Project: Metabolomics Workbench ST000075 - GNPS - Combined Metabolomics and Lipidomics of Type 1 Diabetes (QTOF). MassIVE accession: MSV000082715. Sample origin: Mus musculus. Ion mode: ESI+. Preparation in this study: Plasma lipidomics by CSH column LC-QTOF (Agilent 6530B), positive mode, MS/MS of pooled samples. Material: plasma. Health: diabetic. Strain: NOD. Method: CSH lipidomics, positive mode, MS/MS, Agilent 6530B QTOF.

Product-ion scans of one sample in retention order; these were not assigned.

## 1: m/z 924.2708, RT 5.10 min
M/Z	Abund
149.1974	5
221.0875	6
223.0589	17
250.9618	10
252.8989	7
280.9233	14
281.0543	36
341.0143	23
355.0697	74
356.0728	11
371.0390	8
371.1018	100
372.1100	18
372.3794	10
415.0325	24
429.0888	51
429.7079	5
445.1204	17
503.1048	20
503.1786	6
714.7513	7
806.5769	11

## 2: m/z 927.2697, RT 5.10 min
M/Z	Abund
103.9296	24
114.9248	8
151.0501	41
168.9208	22
224.0810	24
250.9752	24
264.2064	8
281.0363	24
282.0551	44
283.0604	17
343.0201	41
355.0746	100
355.9470	12
356.0692	24
357.0655	19
357.1294	9
371.0992	66
372.0836	66
373.0947	57
429.0880	32
430.0962	75
431.0790	45
431.1253	30
432.0935	29
433.0857	9
445.1197	18
446.1028	31
447.1042	50
556.6391	14
598.9260	16
598.9610	9
616.2322	8
731.4789	8
731.5699	15
761.7020	8
908.6325	8

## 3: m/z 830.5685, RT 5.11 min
M/Z	Abund
135.9640	3
146.9830	10
152.9109	2
180.9178	6
209.0080	2
216.0267	1
259.1738	2
301.9558	2
388.8397	1
395.3018	9
437.2658	6
487.0734	1
534.4617	1
546.2873	4
571.7252	6
586.8477	2
595.8312	8
609.7189	2
625.5209	3
647.5009	31
647.9354	2
648.4982	8
679.1006	1
689.2722	2
701.7106	2
701.8608	2
724.8260	2
771.4901	24
772.4879	13
778.3582	5
784.7169	1
802.0447	1
824.4665	2
825.2565	4
830.5591	100

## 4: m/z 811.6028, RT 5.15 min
M/Z	Abund
184.0723	100
185.0744	17
186.0750	5
811.5959	26

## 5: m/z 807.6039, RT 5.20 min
M/Z	Abund
124.9995	5
131.0822	5
184.0720	100
624.4821	5
748.4915	18

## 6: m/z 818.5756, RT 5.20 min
M/Z	Abund
95.0815	8
95.1153	2
184.0709	26
239.1471	7
307.2553	2
556.8768	2
613.5163	10
635.5026	31
635.5867	4
636.4861	2
647.6954	3
661.6393	2
759.4861	44
760.4995	11
761.5114	3
818.5652	100

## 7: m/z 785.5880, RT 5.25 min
M/Z	Abund
124.9975	8
184.0742	100
185.0757	14
479.1475	6
785.5806	26

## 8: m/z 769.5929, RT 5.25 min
M/Z	Abund
184.0723	100
185.0780	25
769.5902	22

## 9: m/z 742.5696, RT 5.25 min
M/Z	Abund
184.0719	100
601.5125	10
742.5753	24

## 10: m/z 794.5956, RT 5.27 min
M/Z	Abund
86.0959	6
146.9801	5
184.0733	100
611.4995	8
735.4884	11
794.5873	41

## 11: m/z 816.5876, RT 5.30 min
M/Z	Abund
85.1039	4
86.0966	3
163.1466	3
342.8173	3
355.0055	2
378.2421	6
387.0394	2
481.7005	3
552.4520	4
611.5757	3
633.5186	29
735.4869	3
748.7755	3
757.5015	53
758.5079	26
758.5928	4
795.5496	5
810.4395	3
816.5818	100

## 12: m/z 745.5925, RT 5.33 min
M/Z	Abund
86.0918	4
125.0024	12
184.0737	100
185.0728	18
745.5957	21

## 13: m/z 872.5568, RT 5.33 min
M/Z	Abund
162.9566	28
549.3923	3
689.4676	4
744.5953	2
813.4785	58
814.4777	7
815.0941	3
872.5602	100

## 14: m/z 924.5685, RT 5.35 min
M/Z	Abund
651.5220	6
673.5151	8
797.5068	19
856.5809	100
857.5878	16

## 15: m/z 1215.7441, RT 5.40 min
M/Z	Abund
85.0817	4
92.9977	6
132.8797	4
168.8074	7
183.0497	9
199.2110	8
265.1830	6
323.9934	7
401.6510	5
410.2380	5
428.5042	12
452.2204	5
464.2249	6
472.2917	9
572.6692	5
580.4210	4
596.0656	4
614.1496	6
615.0901	4
631.2642	4
697.4686	24
723.7386	4
933.3997	5
980.5369	6
999.6589	5
1047.7694	5
1145.1644	6
1172.0092	4
1190.1875	100
1190.3849	16
1190.5811	11

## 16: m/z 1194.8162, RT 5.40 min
M/Z	Abund
259.1639	20
380.8509	2
563.2246	9
564.2233	7
619.2830	10
620.2979	4
675.3467	23
693.3724	4
729.2840	18
730.2960	4
731.3166	4
731.4114	24
732.4186	3
785.3515	44
787.4556	2
788.4709	2
841.4068	16
842.4354	2
843.5519	12
846.2011	2
897.4814	22
898.4802	5
899.5775	3
900.6064	3
950.5588	3
953.5656	2
1103.8927	3
1194.8114	100

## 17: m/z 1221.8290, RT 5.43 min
M/Z	Abund
45.0450	100
76.9092	10
103.0552	5
226.1111	5
252.9292	7
262.2688	5
262.7132	4
314.3262	5
333.3437	4
340.9585	4
396.8512	11
407.9726	10
421.4240	4
441.0323	6
473.8537	7
510.6782	5
520.2110	5
532.3073	4
543.0419	7
554.9274	4
563.6196	4
636.4563	5
669.5872	5
759.5762	9
829.3234	4
839.4943	4
878.0725	10
901.2180	8
983.5572	4
1005.4560	7
1015.9619	4
1120.3262	4
1178.4896	5

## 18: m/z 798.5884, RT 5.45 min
M/Z	Abund
86.0966	7
162.9586	7
184.0722	100
185.1731	4
195.1442	5
510.3356	4
615.4783	5
739.4569	28
798.5907	33

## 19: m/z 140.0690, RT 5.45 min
M/Z	Abund
40.6799	39
47.3675	50
47.6135	52
47.6301	54
60.2906	44
61.8391	100
65.4358	39
68.4589	47
72.3273	74
93.8537	46
112.6822	44

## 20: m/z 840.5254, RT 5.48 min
M/Z	Abund
139.0805	4
146.9825	15
292.1850	5
331.2131	10
377.9532	9
515.2838	7
599.4988	14
721.3956	6
723.4927	19
782.5664	100
783.5886	9
819.3671	70
840.5255	29

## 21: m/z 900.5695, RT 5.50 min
M/Z	Abund
86.0937	12
146.9788	5
649.5163	34
755.2915	5
773.5099	22
782.5582	6
832.5822	100
832.8331	4
833.5977	7
900.5794	9

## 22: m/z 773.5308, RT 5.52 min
M/Z	Abund
195.0018	100
579.5403	11
601.5137	5
773.5338	32

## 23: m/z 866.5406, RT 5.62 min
M/Z	Abund
67.0527	8
146.9796	6
625.5204	6
749.5161	16
808.5845	100
809.5786	6
866.5364	12

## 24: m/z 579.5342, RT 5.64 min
M/Z	Abund
41.0370	9
45.0325	15
57.0721	29
71.0907	10
83.0848	8
83.1061	8
85.0982	96
95.0838	24
97.0976	30
108.0356	9
108.9331	12
109.0995	8
111.1146	15
123.1138	11
165.1606	23
223.2237	12
233.7496	7
251.1830	9
253.2514	21
260.8754	7
309.2982	7
317.7779	7
321.2364	11
402.1691	7
406.1414	7
436.3338	10
458.8819	7
474.1601	7
475.3303	7
484.7817	7
519.5230	17
539.3813	9
539.8558	7
569.4030	7
576.8556	7
579.5298	100

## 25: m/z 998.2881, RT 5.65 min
M/Z	Abund
74.0419	7
147.0578	6
184.9941	5
281.1975	5
297.0912	18
317.8803	5
331.7516	5
338.1541	7
341.0341	5
355.0728	54
371.0997	100
371.1595	15
371.2149	7
371.2707	6
371.7497	8
372.0027	6
402.1573	6
415.0456	14
429.0876	39
444.8554	20
449.6880	8
453.3835	7
501.0526	5
503.1077	8
514.8127	7
626.5384	8
650.9547	6
703.0496	5
703.1686	6
747.1024	7
752.7521	13
838.8436	9
869.5686	6
930.4957	21
958.3926	13
975.7869	9

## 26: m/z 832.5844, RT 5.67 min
M/Z	Abund
81.0673	16
86.1020	9
90.8943	4
146.9781	21
148.0547	8
245.8607	5
278.7720	5
320.3430	5
407.2672	5
419.7869	7
422.4157	4
452.7606	6
462.0622	5
506.3706	8
514.3835	4
519.7891	40
579.7845	4
649.5034	28
658.0987	4
666.4802	8
674.5375	4
682.0310	5
698.8801	5
702.5781	5
737.8105	5
773.4978	57
773.6077	5
774.5292	5
777.5568	6
783.5056	7
788.3146	7
809.6102	5
815.1152	12
828.3987	12
828.8605	5
832.5935	100

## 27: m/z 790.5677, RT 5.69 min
M/Z	Abund
101.8730	6
120.9651	4
145.9939	14
164.0151	6
184.0729	100
185.0704	28
186.0759	22
442.1914	5
536.6901	4
627.5031	5
649.5112	46
747.4868	17
785.0209	8

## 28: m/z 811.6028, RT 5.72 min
M/Z	Abund
184.0717	100
811.6010	10

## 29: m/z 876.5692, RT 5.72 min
M/Z	Abund
77.9805	12
164.0322	13
174.0292	5
177.1054	63
184.0636	22
208.9422	6
243.8237	5
247.0137	6
261.7610	9
328.9746	6
375.1097	6
385.4370	6
410.9018	6
436.3540	15
457.7420	21
491.6606	5
491.9920	7
508.5648	6
536.7031	12
548.1544	6
625.5350	6
634.8931	6
642.4729	6
642.7612	5
684.8903	6
689.9950	5
749.4860	18
750.5261	10
753.7005	5
783.1075	5
795.8090	11
808.5764	100
808.7430	14
809.5755	16
826.8832	16
859.6182	17

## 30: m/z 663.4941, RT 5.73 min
M/Z	Abund
94.9584	2
117.8743	2
171.9883	3
173.1582	2
243.2085	4
248.7999	2
271.2469	2
282.1774	2
288.1039	2
327.2284	10
334.2674	2
359.0757	2
389.7115	2
394.0552	2
396.6591	3
429.3391	3
450.8424	6
478.7680	2
495.2608	14
504.3895	3
509.5433	2
526.5847	2
582.8318	2
590.5961	3
591.1393	2
607.3963	3
623.5819	2
663.4974	100

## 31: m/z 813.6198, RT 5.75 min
M/Z	Abund
184.0737	100
185.0758	11
813.6193	29

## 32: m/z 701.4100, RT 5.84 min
M/Z	Abund
45.9044	1
55.9945	1
109.8697	1
194.9452	1
207.1355	1
217.7856	2
235.2719	1
312.1920	1
371.2264	1
382.7693	1
459.1889	1
461.9885	1
475.1304	1
622.7540	1
641.3506	2
644.2915	1
644.4665	1
683.8079	1
701.4048	100

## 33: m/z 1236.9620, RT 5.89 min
M/Z	Abund
574.5147	85
575.5261	13
685.4343	100
686.4325	6

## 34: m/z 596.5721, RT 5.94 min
M/Z	Abund
45.0468	10
153.9138	5
224.1552	5
234.2679	5
242.2814	5
264.2711	42
264.3293	7
278.3218	6
308.3168	5
319.8191	5
322.2791	7
335.3151	7
372.0238	5
381.0182	5
443.6668	6
455.0024	6
465.8484	5
502.5596	7
522.3228	6
534.5228	100
571.0493	5

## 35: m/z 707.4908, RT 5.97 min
M/Z	Abund
45.0468	100
164.8702	4
244.0205	7
308.3470	5
309.0232	10
336.3082	4
356.0348	4
413.6720	6
471.4687	7
519.5565	14
551.2931	32
576.1940	4
577.5598	4
634.9646	4
657.7849	7
663.4365	11
688.7581	5
692.3154	6

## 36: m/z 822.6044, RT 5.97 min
M/Z	Abund
146.9886	21
171.9347	4
184.0739	100
204.1982	7
206.0467	4
223.8530	11
236.0832	5
398.4461	4
407.9727	4
450.3932	11
477.0979	5
482.8867	5
484.5623	10
520.3733	9
542.7209	4
584.7058	28
615.1187	4
617.5515	16
639.5236	26
640.5174	35
640.7674	5
724.8284	11
750.4491	9
763.5300	79
796.8455	6

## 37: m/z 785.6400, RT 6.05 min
M/Z	Abund
85.8631	9
86.0953	9
104.1041	17
146.9756	7
172.0976	8
184.0711	100
273.3236	5
396.8567	5
602.5153	11
605.6970	6
726.5018	17

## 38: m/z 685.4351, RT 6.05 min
M/Z	Abund
66.0875	2
89.0610	17
95.0816	3
104.0204	8
130.9006	3
134.0145	2
202.8679	2
212.9888	2
216.9730	4
251.7642	9
324.9037	4
355.0794	20
355.1322	4
377.2715	3
398.8584	3
420.1169	10
435.5258	3
437.9746	2
529.7072	3
584.9829	2
617.4586	3
638.9086	2
653.2582	6
685.4306	100

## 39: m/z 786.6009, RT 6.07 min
M/Z	Abund
146.9834	5
184.0716	100
185.0789	11
581.5305	5
602.4810	5
786.5959	27

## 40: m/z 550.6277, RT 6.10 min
M/Z	Abund
56.9223	4
57.0741	9
136.0964	4
147.0414	14
197.8439	3
218.2435	3
229.1019	14
275.2828	6
291.1838	4
328.9229	5
336.3305	27
336.3618	12
341.9569	4
376.8810	3
381.4669	4
432.7404	14
459.1040	4
484.9215	3
512.9661	5
550.6226	100
